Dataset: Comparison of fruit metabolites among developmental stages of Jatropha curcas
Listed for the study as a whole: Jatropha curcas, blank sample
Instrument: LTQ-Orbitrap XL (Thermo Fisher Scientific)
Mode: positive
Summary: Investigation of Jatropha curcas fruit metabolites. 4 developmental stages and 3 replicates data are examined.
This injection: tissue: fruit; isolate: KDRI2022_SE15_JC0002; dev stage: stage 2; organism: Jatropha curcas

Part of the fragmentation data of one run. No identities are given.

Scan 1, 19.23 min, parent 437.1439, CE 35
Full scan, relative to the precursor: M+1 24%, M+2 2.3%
249.136 3
267.035 29
273.100 6
285.054 100
286.053 9
291.104 20
296.909 5
314.999 8
333.051 6
357.045 12
383.117 4
401.033 16
419.021 42
420.067 6

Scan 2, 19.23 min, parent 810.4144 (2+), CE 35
665.891 16
666.609 11
679.858 47
680.549 42
722.653 21
736.377 100
737.061 88
788.157 27
793.259 10
801.739 21
1065.434 13
1164.441 30
1165.550 20
1221.540 13

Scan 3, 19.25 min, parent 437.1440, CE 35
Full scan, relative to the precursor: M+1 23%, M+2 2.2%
249.211 5
267.078 30
273.066 6
285.084 100
291.099 24
297.038 5
315.108 9
333.033 7
357.100 13
383.091 5
401.231 12
419.018 42

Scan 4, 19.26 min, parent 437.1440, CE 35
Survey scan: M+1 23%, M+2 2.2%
267.052 28
273.147 5
285.090 100
286.125 6
291.115 22
297.007 4
315.057 8
333.035 6
357.078 12
383.084 4
401.024 16
419.037 46
420.056 7

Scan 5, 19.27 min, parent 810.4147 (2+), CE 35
666.050 12
679.840 30
680.452 20
681.110 9
722.671 11
736.605 100
737.573 18
788.055 18
802.016 13
1065.364 8
1164.481 18
1165.449 12
1221.486 6
1222.597 6

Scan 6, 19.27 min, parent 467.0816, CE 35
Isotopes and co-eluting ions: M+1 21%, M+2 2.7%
153.018 36
191.023 4
237.050 42
261.134 7
279.173 10
297.098 14
448.980 100

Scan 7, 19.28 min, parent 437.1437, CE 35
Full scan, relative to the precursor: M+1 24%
249.102 4
267.155 30
273.090 5
285.082 100
291.081 26
297.107 4
315.020 10
333.143 6
357.048 13
383.160 5
401.021 14
419.033 42

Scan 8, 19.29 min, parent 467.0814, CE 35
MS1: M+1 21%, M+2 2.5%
153.017 39
191.039 4
237.055 55
261.057 10
279.007 17
285.170 4
297.036 17
449.023 100
450.027 10

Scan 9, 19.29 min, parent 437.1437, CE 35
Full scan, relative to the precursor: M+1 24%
267.062 28
268.094 4
273.077 5
285.081 100
286.206 9
291.076 22
297.007 4
315.039 9
332.998 6
357.085 12
383.097 4
400.989 15
419.057 43
420.063 7

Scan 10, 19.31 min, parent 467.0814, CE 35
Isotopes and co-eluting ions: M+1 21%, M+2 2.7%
153.046 43
191.115 4
209.175 3
237.071 60
261.048 11
279.037 18
285.098 7
297.067 19
431.073 4
449.021 100
450.096 6

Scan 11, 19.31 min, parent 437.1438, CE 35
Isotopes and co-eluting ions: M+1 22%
249.134 4
267.045 32
273.127 6
285.065 100
291.074 24
296.923 5
315.075 9
333.119 7
357.059 14
383.202 6
401.002 18
418.997 44

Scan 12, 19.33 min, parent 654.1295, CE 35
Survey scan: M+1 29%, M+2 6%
236.997 5
448.988 7
466.920 100
553.691 11

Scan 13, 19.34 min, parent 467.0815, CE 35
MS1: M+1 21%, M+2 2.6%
153.053 42
191.181 4
237.024 62
261.047 11
279.049 17
285.109 10
297.080 17
321.089 4
431.103 4
449.027 100
450.123 9

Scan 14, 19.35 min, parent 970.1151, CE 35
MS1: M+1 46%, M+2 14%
782.917 100

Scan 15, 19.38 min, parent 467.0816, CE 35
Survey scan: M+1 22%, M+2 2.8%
153.032 39
237.044 55
261.057 11
279.006 15
285.144 13
297.077 16
321.047 3
430.970 4
449.034 100
450.006 7

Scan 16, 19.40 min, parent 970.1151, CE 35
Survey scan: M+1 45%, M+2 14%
782.987 100

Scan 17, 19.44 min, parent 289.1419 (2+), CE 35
110.053 10
120.048 94
136.166 12
165.012 13
182.074 31
266.342 22
275.236 59
277.010 9
329.204 8
385.249 15
396.218 40
402.209 14
430.203 100
458.121 11

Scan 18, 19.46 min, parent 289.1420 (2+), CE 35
110.065 9
120.095 97
121.108 9
136.051 13
165.078 14
182.137 33
266.412 24
275.322 52
378.297 8
385.229 15
396.224 32
402.267 14
430.207 100
431.222 21

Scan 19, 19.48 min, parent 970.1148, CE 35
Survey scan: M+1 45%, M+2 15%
782.964 100

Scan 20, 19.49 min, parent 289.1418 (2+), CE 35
110.048 9
120.034 87
136.022 11
165.124 12
182.072 31
266.340 24
275.226 50
277.091 8
385.259 16
396.253 36
402.270 14
430.211 100
431.303 9
458.147 10

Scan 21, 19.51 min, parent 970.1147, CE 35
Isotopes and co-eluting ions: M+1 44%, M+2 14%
782.948 100

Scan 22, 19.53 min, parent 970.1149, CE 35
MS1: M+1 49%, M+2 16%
782.956 100

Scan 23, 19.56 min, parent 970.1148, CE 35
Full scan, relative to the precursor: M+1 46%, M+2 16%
782.955 100

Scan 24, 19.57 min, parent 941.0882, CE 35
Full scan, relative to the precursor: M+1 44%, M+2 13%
275.105 7
277.079 34
303.071 80
429.054 16
431.084 11
449.148 12
459.055 29
477.009 100
494.913 10
575.112 6
585.057 10
603.079 22
620.996 66
923.024 8

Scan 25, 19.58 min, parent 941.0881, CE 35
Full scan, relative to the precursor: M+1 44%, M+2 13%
275.178 8
277.042 29
303.003 76
304.080 7
429.025 11
448.973 14
459.016 26
476.986 100
478.080 13
556.972 8
585.071 12
602.996 23
621.025 68
622.080 12

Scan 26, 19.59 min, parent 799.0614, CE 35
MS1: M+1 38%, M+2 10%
247.195 3
273.056 5
275.084 6
319.051 24
337.081 100
338.157 12
744.940 3
762.916 18
764.052 5
780.901 15
782.032 4

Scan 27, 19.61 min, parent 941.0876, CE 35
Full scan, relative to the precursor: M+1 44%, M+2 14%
276.995 30
303.038 78
304.043 9
429.026 14
431.135 10
448.878 10
459.036 23
477.031 100
478.119 16
494.983 8
585.056 10
602.985 27
621.019 68
622.107 12

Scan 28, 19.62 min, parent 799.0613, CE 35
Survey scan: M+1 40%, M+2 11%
235.074 3
244.993 3
247.043 4
273.016 4
275.159 6
301.150 3
319.021 22
337.014 100
338.024 10
444.873 3
762.902 19
763.944 5
780.961 14
781.981 4

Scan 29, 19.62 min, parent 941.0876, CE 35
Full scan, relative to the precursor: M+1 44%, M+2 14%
277.134 29
303.026 77
304.060 12
429.074 18
431.027 10
449.196 9
459.004 28
477.034 100
478.077 20
494.978 10
585.001 8
602.976 26
621.027 66
622.034 14

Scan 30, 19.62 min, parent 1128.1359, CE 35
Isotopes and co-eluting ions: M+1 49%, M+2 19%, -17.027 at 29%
940.334 9
940.951 100

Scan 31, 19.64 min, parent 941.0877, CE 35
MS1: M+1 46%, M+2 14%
277.018 39
303.019 78
304.069 9
429.032 13
431.158 9
449.087 10
458.984 27
477.014 100
478.046 15
494.803 10
585.016 9
602.975 22
621.032 63
622.176 12

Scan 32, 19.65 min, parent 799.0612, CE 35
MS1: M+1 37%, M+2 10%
235.069 4
245.074 3
247.133 4
273.087 5
275.082 5
301.010 3
319.023 21
320.144 3
337.040 100
338.068 12
762.905 19
764.031 4
780.957 12
781.915 4

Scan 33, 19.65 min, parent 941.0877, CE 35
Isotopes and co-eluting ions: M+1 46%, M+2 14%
277.131 32
303.070 77
304.111 9
429.034 17
431.084 9
449.056 15
459.004 25
477.005 100
478.053 21
494.969 10
585.066 8
602.964 25
621.032 69
622.056 14

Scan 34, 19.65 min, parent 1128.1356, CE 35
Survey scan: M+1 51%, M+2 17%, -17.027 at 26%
940.910 100

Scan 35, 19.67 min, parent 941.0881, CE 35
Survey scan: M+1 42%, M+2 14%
275.078 9
277.033 42
303.090 86
429.003 19
431.105 9
448.943 13
459.057 33
477.047 100
478.174 22
494.941 9
585.026 9
603.012 30
621.034 79
622.021 14

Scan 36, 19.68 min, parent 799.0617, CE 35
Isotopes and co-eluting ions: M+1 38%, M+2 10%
245.052 4
247.185 3
273.100 4
275.032 5
301.001 3
319.015 22
337.052 100
338.072 12
762.934 14
763.960 5
780.885 14
781.990 4

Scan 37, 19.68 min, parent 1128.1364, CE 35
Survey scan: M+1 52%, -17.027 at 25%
940.961 100
942.060 12

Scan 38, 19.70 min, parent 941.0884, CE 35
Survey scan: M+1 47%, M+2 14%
275.060 10
277.074 37
303.022 79
304.137 9
429.026 15
431.076 8
448.982 15
459.047 28
476.982 100
477.995 20
585.016 10
602.979 24
621.034 68
622.043 11

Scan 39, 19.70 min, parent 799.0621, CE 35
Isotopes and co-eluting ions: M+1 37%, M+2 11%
245.075 3
247.119 4
273.027 5
275.107 6
319.015 23
337.028 100
338.118 12
462.938 3
744.856 3
762.923 17
763.950 5
780.966 13
781.987 4

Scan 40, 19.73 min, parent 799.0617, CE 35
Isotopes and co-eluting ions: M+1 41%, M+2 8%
245.024 3
273.065 5
275.071 5
319.024 21
337.048 100
338.127 12
444.935 3
462.981 3
762.943 18
764.030 4
780.935 13
781.963 4

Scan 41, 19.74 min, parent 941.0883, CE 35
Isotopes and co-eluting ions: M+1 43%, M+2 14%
277.070 33
303.063 77
304.131 8
429.048 12
431.114 8
448.955 9
458.968 30
477.031 100
478.083 17
494.977 12
585.013 9
602.919 28
621.058 63
622.136 12

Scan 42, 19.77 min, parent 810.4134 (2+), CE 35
666.109 20
679.833 46
680.505 53
722.661 22
736.331 100
737.083 90
788.099 25
793.206 11
801.832 19
1065.453 14
1164.477 35
1165.488 21
1221.542 12
1222.542 10

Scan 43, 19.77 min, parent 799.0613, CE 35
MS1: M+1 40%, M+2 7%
245.142 3
247.131 3
273.076 4
275.062 5
318.976 22
337.035 100
445.002 3
745.018 3
762.921 19
781.026 16

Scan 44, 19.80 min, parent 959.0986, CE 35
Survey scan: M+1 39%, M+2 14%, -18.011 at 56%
275.120 12
303.065 28
321.074 10
339.111 25
431.072 13
449.002 19
459.021 53
476.976 100
478.041 18
494.887 15
584.965 15
602.973 32
621.080 17
940.996 29

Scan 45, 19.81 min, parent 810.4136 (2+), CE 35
666.053 14
679.789 27
680.476 27
722.644 12
736.662 100
787.864 7
788.566 7
801.815 28
802.523 8
1065.446 9
1164.490 20
1165.470 11
1221.561 8
1222.530 6

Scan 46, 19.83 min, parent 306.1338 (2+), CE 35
120.063 90
136.067 19
165.041 18
182.075 36
270.194 13
283.300 36
292.342 70
386.166 19
430.216 45
431.221 13
464.234 100
465.195 27
492.113 63
493.122 18

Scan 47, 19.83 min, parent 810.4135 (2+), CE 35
665.893 12
666.553 13
679.784 47
680.531 51
722.375 10
723.095 14
736.411 100
737.065 86
788.119 23
801.855 22
1065.425 11
1164.485 32
1165.540 18
1221.511 12

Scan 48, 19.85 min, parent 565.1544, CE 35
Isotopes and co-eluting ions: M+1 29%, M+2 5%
427.103 16
428.226 3
445.066 8
457.072 6
469.134 5
481.183 7
499.098 18
500.202 5
511.119 16
512.196 5
529.086 32
530.110 8
547.052 100
548.136 24

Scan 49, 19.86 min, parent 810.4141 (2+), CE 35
666.052 21
679.878 50
680.635 49
722.648 20
736.364 100
737.158 91
787.788 15
788.612 14
793.257 8
801.744 18
1065.439 12
1164.457 29
1165.519 21
1221.588 13

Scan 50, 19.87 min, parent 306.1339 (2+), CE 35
110.083 11
120.078 78
136.183 13
164.987 19
182.095 35
283.142 25
292.270 64
319.265 11
386.157 15
412.210 10
430.139 45
464.182 100
465.236 12
492.129 69

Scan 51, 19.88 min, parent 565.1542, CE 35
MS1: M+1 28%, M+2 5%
427.122 17
428.149 4
445.095 9
457.079 7
469.147 5
481.084 8
499.081 18
500.122 5
511.121 17
512.141 5
529.078 36
530.068 8
547.011 100
548.142 22

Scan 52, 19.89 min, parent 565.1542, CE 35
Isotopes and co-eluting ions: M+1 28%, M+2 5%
427.139 14
445.113 7
457.088 6
469.077 4
481.078 5
499.096 16
500.076 4
511.066 14
512.119 4
529.081 28
530.099 9
547.077 100
548.097 26
549.118 4

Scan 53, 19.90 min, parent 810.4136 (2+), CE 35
666.065 27
679.894 59
680.496 37
722.640 24
736.330 100
737.105 74
788.091 22
801.354 8
802.041 63
1065.486 12
1164.490 36
1165.576 17
1221.575 16
1222.574 10

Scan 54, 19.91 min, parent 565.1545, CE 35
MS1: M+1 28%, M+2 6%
427.119 20
428.111 4
445.108 8
457.090 6
469.115 5
481.091 7
499.080 18
500.096 5
511.093 19
512.092 4
529.079 36
530.154 7
547.055 100
548.142 16

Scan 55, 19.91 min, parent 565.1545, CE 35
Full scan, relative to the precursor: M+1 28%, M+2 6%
427.062 17
428.147 4
445.096 7
457.103 4
481.138 6
499.070 16
500.149 5
511.125 18
512.158 5
529.093 32
530.164 9
547.052 100
548.065 26
549.138 4

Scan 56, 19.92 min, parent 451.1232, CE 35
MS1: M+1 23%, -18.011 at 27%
330.988 4
397.036 3
415.144 20
433.069 100

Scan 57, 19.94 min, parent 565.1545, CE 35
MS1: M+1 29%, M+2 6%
427.086 24
428.116 6
445.079 8
457.080 6
469.180 5
481.128 7
499.079 18
500.177 5
511.042 23
512.114 7
529.025 40
530.124 11
547.068 100
548.090 20

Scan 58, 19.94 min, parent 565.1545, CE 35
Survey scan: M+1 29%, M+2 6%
427.097 21
428.165 4
445.064 8
457.055 5
481.183 6
499.062 16
500.154 4
511.088 18
512.141 6
529.061 37
530.096 10
547.032 100
548.071 25
549.170 4

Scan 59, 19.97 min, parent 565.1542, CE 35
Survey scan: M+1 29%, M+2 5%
409.151 5
427.068 24
428.133 6
445.099 8
457.077 6
481.122 7
499.058 19
500.123 5
511.069 22
512.203 8
529.062 43
530.109 10
547.040 100
548.060 19

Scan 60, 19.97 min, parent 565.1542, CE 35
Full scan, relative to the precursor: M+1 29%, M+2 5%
427.082 24
428.151 6
445.105 6
457.130 4
481.153 7
499.050 15
500.123 5
511.064 20
512.135 7
529.093 41
530.102 11
547.098 100
548.079 22
549.156 3

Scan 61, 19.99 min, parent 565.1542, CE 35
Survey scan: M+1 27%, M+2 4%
427.125 25
428.148 6
445.068 7
457.043 5
469.146 4
481.132 7
499.079 17
500.131 5
511.129 24
512.192 6
529.033 43
530.186 9
547.059 100
548.088 17

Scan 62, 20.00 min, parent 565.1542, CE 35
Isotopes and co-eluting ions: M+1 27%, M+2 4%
427.108 21
428.148 5
445.062 7
457.100 4
481.153 7
499.103 16
500.110 5
511.100 19
512.114 7
529.115 38
530.095 10
547.006 100
548.036 24
549.133 4

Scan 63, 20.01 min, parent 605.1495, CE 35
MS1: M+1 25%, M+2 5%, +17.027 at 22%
249.050 7
299.062 26
301.077 16
313.194 10
355.111 16
373.014 15
381.093 19
399.077 41
417.028 49
419.013 14
435.137 15
436.997 36
569.047 19
586.972 100

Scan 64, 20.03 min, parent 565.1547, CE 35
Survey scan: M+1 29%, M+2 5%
409.115 4
427.115 25
428.223 5
445.107 8
457.173 4
481.125 8
499.137 20
500.149 4
511.128 25
512.195 6
529.130 45
530.136 8
547.013 100
548.092 20

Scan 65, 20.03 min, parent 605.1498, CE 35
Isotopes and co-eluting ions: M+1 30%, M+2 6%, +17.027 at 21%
299.047 46
301.139 11
313.240 11
331.043 7
355.153 9
373.080 11
381.191 13
399.124 35
416.992 65
419.112 11
434.944 31
437.001 61
568.928 22
586.958 100

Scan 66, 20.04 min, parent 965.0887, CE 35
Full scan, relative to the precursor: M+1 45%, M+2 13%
337.097 5
406.998 5
427.107 15
435.101 6
453.020 100
458.997 3
463.145 8
481.179 3
485.041 44
561.091 4
914.975 4
946.869 7

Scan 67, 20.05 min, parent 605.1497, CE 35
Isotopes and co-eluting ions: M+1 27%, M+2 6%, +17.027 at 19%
299.117 49
301.094 11
313.171 12
331.093 9
355.102 9
372.923 12
381.110 14
399.046 43
417.013 76
419.012 14
434.930 41
436.949 64
569.037 21
587.006 100

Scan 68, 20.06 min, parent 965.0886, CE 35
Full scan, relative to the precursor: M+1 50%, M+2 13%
337.063 5
407.086 5
427.073 15
435.020 7
453.071 100
454.142 17
459.034 4
463.149 8
485.027 49
486.163 8
561.021 3
914.863 4
932.929 4
946.980 8

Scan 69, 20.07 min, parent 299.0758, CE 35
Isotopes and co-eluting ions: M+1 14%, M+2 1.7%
153.010 100

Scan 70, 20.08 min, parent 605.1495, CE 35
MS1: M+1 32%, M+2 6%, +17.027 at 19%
299.118 40
301.183 9
313.118 10
355.107 9
373.067 12
381.099 15
399.125 35
416.979 69
419.177 10
434.510 8
435.154 25
436.962 60
569.095 17
586.928 100

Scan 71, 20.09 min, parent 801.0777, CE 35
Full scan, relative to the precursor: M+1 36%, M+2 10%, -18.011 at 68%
247.069 7
275.070 18
277.101 6
302.965 13
319.006 14
321.052 12
337.027 100
338.128 14
339.061 36
463.106 7
465.130 9
762.888 6
780.848 5
782.996 9

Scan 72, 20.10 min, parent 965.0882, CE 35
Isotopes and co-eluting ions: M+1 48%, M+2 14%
337.105 5
407.149 5
427.101 16
435.005 6
453.032 100
459.103 3
463.125 7
485.072 42
932.995 4
947.004 7

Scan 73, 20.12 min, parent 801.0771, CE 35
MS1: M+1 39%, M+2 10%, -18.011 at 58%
247.139 8
273.044 6
274.983 20
277.165 6
303.063 12
319.144 13
320.956 15
337.060 100
338.249 15
339.087 31
445.021 7
463.056 7
465.128 9
782.984 13

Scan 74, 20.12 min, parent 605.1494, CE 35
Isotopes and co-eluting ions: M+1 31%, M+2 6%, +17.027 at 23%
299.019 46
301.219 11
313.204 10
355.134 9
373.000 14
381.193 14
399.093 36
416.994 66
419.063 13
434.890 36
436.967 65
568.895 20
583.241 9
586.979 100

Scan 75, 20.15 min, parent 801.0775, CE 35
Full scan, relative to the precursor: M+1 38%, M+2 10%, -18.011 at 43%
247.041 6
273.132 6
275.152 20
277.069 7
303.062 13
319.003 13
321.055 14
337.053 100
338.086 13
339.101 36
445.010 6
463.072 6
465.064 8
782.964 11

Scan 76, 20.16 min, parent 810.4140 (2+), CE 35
666.084 13
680.068 56
681.081 12
722.351 6
723.134 9
736.574 100
737.556 19
788.076 18
801.858 13
1065.448 7
1164.457 20
1165.530 11
1221.480 8
1222.528 6

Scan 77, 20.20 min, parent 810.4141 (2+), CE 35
666.085 13
679.824 30
680.467 27
722.418 8
723.033 9
736.541 100
737.472 9
787.830 9
788.501 9
802.005 39
1065.444 10
1164.529 19
1165.508 12
1221.548 9

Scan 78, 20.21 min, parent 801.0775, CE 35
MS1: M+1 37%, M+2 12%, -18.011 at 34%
247.163 6
273.122 6
275.023 20
277.116 7
303.092 12
319.071 11
320.935 13
337.019 100
338.258 13
339.124 30
446.967 4
463.016 7
465.078 8
782.939 12

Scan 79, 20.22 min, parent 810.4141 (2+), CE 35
665.882 8
679.796 27
680.534 32
722.351 7
722.989 6
736.565 100
737.540 20
788.050 18
793.102 7
801.676 12
1065.423 7
1164.498 18
1165.504 14
1221.452 8

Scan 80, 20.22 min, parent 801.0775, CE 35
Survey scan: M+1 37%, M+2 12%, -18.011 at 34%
247.130 6
259.115 5
275.141 21
277.037 6
303.060 14
319.101 11
321.041 14
337.075 100
338.086 15
339.041 40
445.002 6
463.114 6
465.102 10
783.007 12

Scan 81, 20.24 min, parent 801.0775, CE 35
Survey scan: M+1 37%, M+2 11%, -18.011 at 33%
247.038 7
275.017 21
277.095 8
302.978 13
319.044 13
321.042 13
337.032 100
338.188 13
339.064 34
445.039 6
446.982 5
463.019 8
465.159 8
783.047 9

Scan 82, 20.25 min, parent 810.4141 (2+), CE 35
666.125 20
679.863 49
680.553 44
722.654 20
727.874 8
736.376 100
737.133 95
787.817 14
788.675 16
802.058 18
1065.463 12
1164.509 30
1165.505 18
1221.613 12

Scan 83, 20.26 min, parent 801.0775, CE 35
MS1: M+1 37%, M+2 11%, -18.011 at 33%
247.166 7
259.088 5
275.017 27
277.051 9
302.961 15
319.020 12
320.927 18
337.017 100
338.073 20
339.052 37
462.974 7
465.113 10
782.975 14
783.960 6

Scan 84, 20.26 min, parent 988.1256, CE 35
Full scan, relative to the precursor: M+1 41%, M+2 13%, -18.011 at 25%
800.982 100

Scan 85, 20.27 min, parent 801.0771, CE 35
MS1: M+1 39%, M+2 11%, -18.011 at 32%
247.096 6
273.038 5
275.076 18
277.028 7
303.100 13
319.000 15
321.147 11
337.038 100
337.980 13
338.973 33
444.937 5
463.035 8
465.133 7
783.080 9

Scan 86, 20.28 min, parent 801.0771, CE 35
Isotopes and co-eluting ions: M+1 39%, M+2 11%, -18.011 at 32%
247.043 8
272.987 9
275.074 24
277.088 9
303.048 14
318.999 11
321.090 14
337.046 100
338.026 17
339.029 43
445.004 5
463.037 9
465.213 10
783.035 14

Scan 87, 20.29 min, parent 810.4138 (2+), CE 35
665.813 8
666.562 8
679.867 31
680.545 29
722.661 15
736.611 100
737.577 18
787.755 7
788.558 10
801.883 12
1065.483 7
1164.537 17
1165.530 9
1221.613 9

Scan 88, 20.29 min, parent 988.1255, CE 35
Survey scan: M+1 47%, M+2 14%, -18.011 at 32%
800.976 100

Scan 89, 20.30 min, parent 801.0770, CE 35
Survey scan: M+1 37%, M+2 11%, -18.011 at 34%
247.092 5
275.033 18
277.020 5
301.004 4
303.073 9
319.003 12
321.030 10
337.084 100
338.073 11
338.984 23
445.041 4
463.038 4
465.073 6
783.075 8

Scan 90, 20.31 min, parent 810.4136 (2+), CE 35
666.065 22
679.876 47
680.549 43
722.641 24
736.329 95
737.155 100
788.085 25
793.269 13
801.757 19
1065.472 14
1164.498 33
1165.503 17
1221.532 13
1222.507 9

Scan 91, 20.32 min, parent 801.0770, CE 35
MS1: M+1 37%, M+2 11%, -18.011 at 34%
247.108 6
259.066 6
272.926 6
275.071 24
277.080 7
303.029 14
318.984 12
321.077 13
337.051 100
337.994 19
338.977 41
463.069 9
464.952 9
783.032 13
